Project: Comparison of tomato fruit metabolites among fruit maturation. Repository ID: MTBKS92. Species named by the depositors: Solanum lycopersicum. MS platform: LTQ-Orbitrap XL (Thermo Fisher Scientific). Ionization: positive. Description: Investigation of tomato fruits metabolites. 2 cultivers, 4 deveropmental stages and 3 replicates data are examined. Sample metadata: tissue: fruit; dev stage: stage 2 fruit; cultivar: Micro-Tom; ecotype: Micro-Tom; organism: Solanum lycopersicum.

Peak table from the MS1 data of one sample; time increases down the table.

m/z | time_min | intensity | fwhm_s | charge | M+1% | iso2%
183.102 | 9.37 | 1.1e5 | 36 | - | - | -
325.113 | 9.39 | 2.9e5 | 13 | 1 | 12 | -
485.127 | 9.39 | 4.8e4 | 13 | - | - | -
301.092 | 9.39 | 4.7e4 | 14 | - | - | -
942.309 | 9.39 | 4.6e4 | 9 | 1 | 36 | -
531.171 | 9.39 | 4.3e4 | 9 | - | - | -
487.103 | 9.39 | 3.8e4 | 14 | - | - | -
235.176 | 9.42 | 4.1e4 | 12 | - | - | -
448.194 | 9.45 | 1.4e5 | 12 | 1 | 22 | -
398.202 | 9.45 | 5.7e4 | 12 | - | - | -
382.207 | 9.45 | 4.7e4 | 14 | - | - | -
132.102 | 9.48 | 1.9e5 | 21 | - | - | -
282.021 | 9.48 | 1.7e5 | 22 | 1 | 15 | 109
143.034 | 9.48 | 1.5e5 | 32 | - | - | -
235.184 | 9.48 | 9.4e4 | 8 | - | - | -
444.207 | 9.48 | 7.9e4 | 28 | 1 | 19 | -
104.071 | 9.48 | 7.5e4 | 30 | - | - | -
420.186 | 9.48 | 5.3e4 | 16 | - | - | -
332.207 | 9.48 | 5.2e4 | 117 | - | - | -
159.029 | 9.48 | 4.4e4 | 21 | - | - | -
286.015 | 9.48 | 4.3e4 | 28 | - | - | -
283.154 | 9.48 | 4.1e4 | 37 | - | - | -
241.107 | 9.48 | 4.1e4 | 16 | - | - | -
235.187 | 9.48 | 4.0e4 | 22 | - | - | -
118.086 | 9.48 | 3.9e4 | 17 | - | - | -
249.160 | 9.48 | 3.9e4 | 9 | - | - | -
130.050 | 9.51 | 2.5e5 | 32 | - | - | -
352.160 | 9.51 | 2.1e5 | 15 | 1 | 12 | -
438.233 | 9.51 | 1.5e5 | 13 | 1 | 15 | -
276.181 | 9.51 | 1.2e5 | 13 | 1 | 15 | -
362.145 | 9.51 | 1.0e5 | 15 | 1 | 23 | -
166.086 | 9.51 | 9.8e4 | 32 | - | - | -
173.081 | 9.51 | 6.5e4 | 18 | - | - | -
293.161 | 9.51 | 5.4e4 | 17 | - | - | -
279.988 | 9.51 | 4.5e4 | 30 | - | - | -
334.186 | 9.51 | 4.3e4 | 56 | - | - | -
251.175 | 9.51 | 4.2e4 | 30 | - | - | -
155.070 | 9.51 | 3.9e4 | 20 | - | - | -
517.155 | 9.55 | 3.6e5 | 15 | 1 | 21 | -
792.292 | 9.55 | 1.9e5 | 10 | 1 | 31 | -
442.101 | 9.55 | 7.5e4 | 18 | - | - | -
255.159 | 9.55 | 5.8e4 | 73 | - | - | -
355.102 | 9.55 | 4.3e4 | 15 | - | - | -
325.092 | 9.58 | 2.0e5 | 21 | - | - | -
153.127 | 9.58 | 1.3e5 | 23 | - | - | -
351.201 | 9.58 | 6.7e4 | 18 | - | - | -
333.191 | 9.58 | 4.4e4 | 17 | - | - | -
171.138 | 9.61 | 7.2e4 | 15 | - | - | -
128.071 | 9.61 | 6.9e4 | 32 | - | - | -
230.102 | 9.61 | 5.0e4 | 32 | - | - | -
413.141 | 9.64 | 2.2e5 | 15 | 1 | 15 | -
194.081 | 9.64 | 2.1e5 | 32 | - | - | -
102.055 | 9.64 | 6.7e4 | 33 | - | - | -
161.044 | 9.64 | 4.3e4 | 33 | - | - | -
343.102 | 9.67 | 2.4e5 | 16 | 1 | 17 | -
181.050 | 9.67 | 2.0e5 | 14 | 1 | 9 | -
360.129 | 9.67 | 9.7e4 | 18 | - | - | -
163.039 | 9.67 | 8.5e4 | 18 | - | - | -
274.165 | 9.67 | 7.3e4 | 47 | - | - | -
343.343 | 9.67 | 6.7e4 | 14 | - | - | -
281.099 | 9.67 | 4.7e4 | 15 | - | - | -
172.175 | 9.70 | 1.0e5 | 16 | 2 | 27 | -
163.662 | 9.70 | 8.1e4 | 12 | - | - | -
568.260 | 9.70 | 7.7e4 | 15 | 1 | 30 | -
436.218 | 9.70 | 5.0e4 | 28 | - | - | -
123.055 | 9.70 | 5.0e4 | 35 | - | - | -
327.437 | 9.70 | 4.2e4 | 28 | - | - | -
390.176 | 9.73 | 1.4e5 | 13 | 1 | 14 | -
285.097 | 9.73 | 1.2e5 | 12 | 1 | 13 | -
475.192 | 9.73 | 9.3e4 | 15 | 1 | 29 | -
379.136 | 9.73 | 6.1e4 | 10 | - | - | -
257.186 | 9.73 | 5.8e4 | 28 | - | - | -
145.050 | 9.75 | 3.6e5 | 32 | 1 | 9 | -
180.087 | 9.75 | 2.2e5 | 32 | - | - | -
163.060 | 9.75 | 1.8e5 | 30 | - | - | -
198.097 | 9.75 | 1.8e5 | 30 | - | - | -
302.123 | 9.75 | 1.5e5 | 13 | 1 | 13 | -
265.161 | 9.75 | 7.6e4 | 12 | - | - | -
204.087 | 9.75 | 7.6e4 | 30 | - | - | -
265.150 | 9.75 | 6.9e4 | 13 | - | - | -
266.152 | 9.75 | 4.6e4 | 13 | - | - | -
251.034 | 9.75 | 4.1e4 | 28 | - | - | -
177.055 | 9.78 | 2.5e5 | 15 | 1 | 10 | -
248.128 | 9.78 | 4.9e4 | 15 | - | - | -
193.050 | 9.78 | 4.1e4 | 17 | - | - | -
430.228 | 9.81 | 3.4e5 | 13 | 1 | 21 | -
822.303 | 9.81 | 2.5e5 | 15 | 1 | 42 | -
251.149 | 9.81 | 4.6e4 | 10 | - | - | -
532.250 | 9.83 | 3.7e5 | 15 | 1 | 25 | -
433.170 | 9.83 | 5.5e4 | 13 | - | - | -
450.197 | 9.83 | 4.7e4 | 17 | - | - | -
280.995 | 9.83 | 4.3e4 | 30 | - | - | -
323.160 | 9.83 | 4.3e4 | 13 | - | - | -
398.202 | 9.86 | 2.4e5 | 22 | 1 | 18 | -
374.145 | 9.89 | 2.5e5 | 16 | 1 | 20 | -
392.191 | 9.89 | 1.3e5 | 32 | 1 | 18 | -
230.139 | 9.89 | 7.5e4 | 36 | 1 | 17 | -
212.092 | 9.89 | 7.2e4 | 32 | - | - | -
319.151 | 9.92 | 2.8e5 | 16 | 1 | 20 | -
195.065 | 9.92 | 1.7e5 | 16 | 1 | 11 | -
197.081 | 9.92 | 1.2e5 | 23 | - | - | -
359.134 | 9.92 | 6.4e4 | 12 | - | - | -
600.286 | 9.95 | 4.0e4 | 13 | - | - | -
147.031 | 10.01 | 7.2e4 | 269 | - | - | -
307.092 | 10.01 | 3.9e4 | 15 | - | - | -
344.134 | 10.05 | 2.7e5 | 15 | 1 | 17 | -
191.070 | 10.08 | 1.4e5 | 14 | - | - | -
147.044 | 10.08 | 5.7e4 | 14 | - | - | -
806.308 | 10.08 | 4.8e4 | 12 | - | - | -
388.160 | 10.11 | 1.5e5 | 15 | 1 | 18 | -
478.228 | 10.11 | 1.0e5 | 12 | 1 | 23 | -
258.170 | 10.14 | 6.3e4 | 17 | - | - | -
179.070 | 10.14 | 5.2e4 | 50 | - | - | -
327.415 | 10.14 | 3.8e4 | 9 | - | - | -
195.088 | 10.18 | 2.9e5 | 61 | - | - | -
502.239 | 10.18 | 1.4e5 | 15 | 1 | 30 | -
366.177 | 10.18 | 8.4e4 | 13 | - | - | -
566.281 | 10.18 | 4.6e4 | 13 | - | - | -
390.176 | 10.21 | 1.7e5 | 12 | 1 | 19 | -
193.086 | 10.21 | 1.4e5 | 13 | 1 | 15 | -
244.118 | 10.23 | 1.6e5 | 24 | 1 | 13 | -
406.164 | 10.23 | 1.4e5 | 48 | 1 | 17 | -
153.127 | 10.23 | 7.8e4 | 15 | - | - | -
351.201 | 10.23 | 6.3e4 | 12 | - | - | -
483.244 | 10.23 | 5.7e4 | 12 | - | - | -
353.087 | 10.26 | 7.9e4 | 20 | - | - | -
235.176 | 10.26 | 4.3e4 | 21 | - | - | -
1176.398 | 10.26 | 4.0e4 | 8 | - | - | -
454.019 | 10.29 | 1.3e5 | 30 | - | - | -
181.050 | 10.31 | 7.3e4 | 28 | - | - | -
439.055 | 10.31 | 6.6e4 | 33 | - | - | -
448.181 | 10.31 | 4.2e4 | 13 | - | - | -
284.018 | 10.34 | 1.1e5 | 22 | - | - | -
434.238 | 10.34 | 6.4e4 | 26 | - | - | -
191.107 | 10.34 | 4.7e4 | 15 | - | - | -
394.244 | 10.34 | 4.5e4 | 10 | - | - | -
588.077 | 10.34 | 3.9e4 | 10 | - | - | -
455.027 | 10.36 | 1.2e5 | 30 | 1 | 17 | -
355.121 | 10.36 | 1.1e5 | 6 | - | - | -
282.021 | 10.36 | 9.7e4 | 76 | - | - | -
132.102 | 10.36 | 8.3e4 | 23 | - | - | -
131.086 | 10.36 | 7.8e4 | 13 | - | - | -
411.162 | 10.36 | 3.8e4 | 18 | - | - | -
355.137 | 10.39 | 6.3e4 | 20 | - | - | -
355.069 | 10.39 | 5.6e4 | 17 | - | - | -
355.065 | 10.39 | 5.3e4 | 15 | - | - | -
760.302 | 10.41 | 1.3e5 | 14 | 1 | 28 | -
355.072 | 10.41 | 7.5e4 | 20 | - | - | -
355.048 | 10.41 | 4.5e4 | 16 | - | - | -
551.123 | 10.43 | 1.1e5 | 18 | 2 | 58 | -
389.181 | 10.43 | 8.1e4 | 18 | - | - | -
374.577 | 10.43 | 5.4e4 | 18 | - | - | -
532.250 | 10.43 | 5.4e4 | 17 | - | - | -
246.041 | 10.43 | 5.3e4 | 23 | - | - | -
543.135 | 10.43 | 5.3e4 | 16 | 2 | 78 | -
145.028 | 10.43 | 5.1e4 | 13 | - | - | -
733.156 | 10.43 | 4.9e4 | 18 | - | - | -
337.092 | 10.43 | 4.4e4 | 13 | - | - | -
577.888 | 10.43 | 3.8e4 | 13 | - | - | -
400.160 | 10.46 | 2.7e5 | 18 | 1 | 24 | -
559.109 | 10.46 | 1.9e5 | 16 | 2 | 63 | -
731.180 | 10.46 | 1.6e5 | 17 | - | - | -
549.254 | 10.46 | 1.3e5 | 13 | 1 | 28 | -
382.062 | 10.46 | 1.2e5 | 17 | 2 | 30 | -
728.171 | 10.46 | 1.0e5 | 14 | 2 | 74 | -
1087.251 | 10.46 | 5.9e4 | 13 | 1 | 62 | -
471.071 | 10.46 | 4.0e4 | 25 | - | - | -
753.162 | 10.48 | 1.5e5 | 17 | 1 | 40 | 10
419.073 | 10.48 | 1.1e5 | 25 | - | - | -
1116.204 | 10.48 | 6.6e4 | 15 | 1 | 91 | 39
387.201 | 10.48 | 5.5e4 | 11 | - | - | -
736.157 | 10.48 | 5.2e4 | 8 | 2 | 59 | -
355.123 | 10.51 | 1.6e5 | 8 | 1 | 18 | -
355.081 | 10.51 | 1.3e5 | 17 | 1 | 23 | -
374.076 | 10.51 | 1.3e5 | 18 | - | - | -
762.109 | 10.51 | 9.6e4 | 18 | 1 | 44 | -
566.281 | 10.51 | 6.4e4 | 13 | 1 | 33 | -
393.058 | 10.51 | 5.1e4 | 22 | - | - | -
163.045 | 10.51 | 4.5e4 | 13 | - | - | -
163.043 | 10.51 | 3.8e4 | 17 | - | - | -
377.084 | 10.53 | 1.8e5 | 23 | - | - | -
963.376 | 10.53 | 1.1e5 | 20 | 1 | 70 | 19
425.066 | 10.53 | 6.2e4 | 26 | - | - | -
327.444 | 10.53 | 5.9e4 | 10 | - | - | -
732.183 | 10.53 | 5.0e4 | 18 | - | - | -
355.061 | 10.53 | 4.3e4 | 8 | - | - | -
774.282 | 10.55 | 1.6e5 | 10 | 1 | 45 | -
225.528 | 10.55 | 9.7e4 | 23 | - | - | -
274.201 | 10.55 | 6.9e4 | 19 | - | - | -
238.055 | 10.55 | 6.8e4 | 22 | - | - | -
199.141 | 10.55 | 6.7e4 | 23 | - | - | -
355.144 | 10.55 | 6.3e4 | 10 | - | - | -
355.058 | 10.55 | 6.2e4 | 17 | - | - | -
327.449 | 10.55 | 5.7e4 | 10 | - | - | -
355.052 | 10.55 | 4.3e4 | 14 | - | - | -
355.148 | 10.55 | 4.1e4 | 11 | - | - | -
346.186 | 10.55 | 3.8e4 | 17 | - | - | -
195.088 | 10.57 | 2.1e5 | 11 | - | - | -
382.207 | 10.57 | 5.9e4 | 11 | - | - | -
226.547 | 10.57 | 5.7e4 | 23 | - | - | -
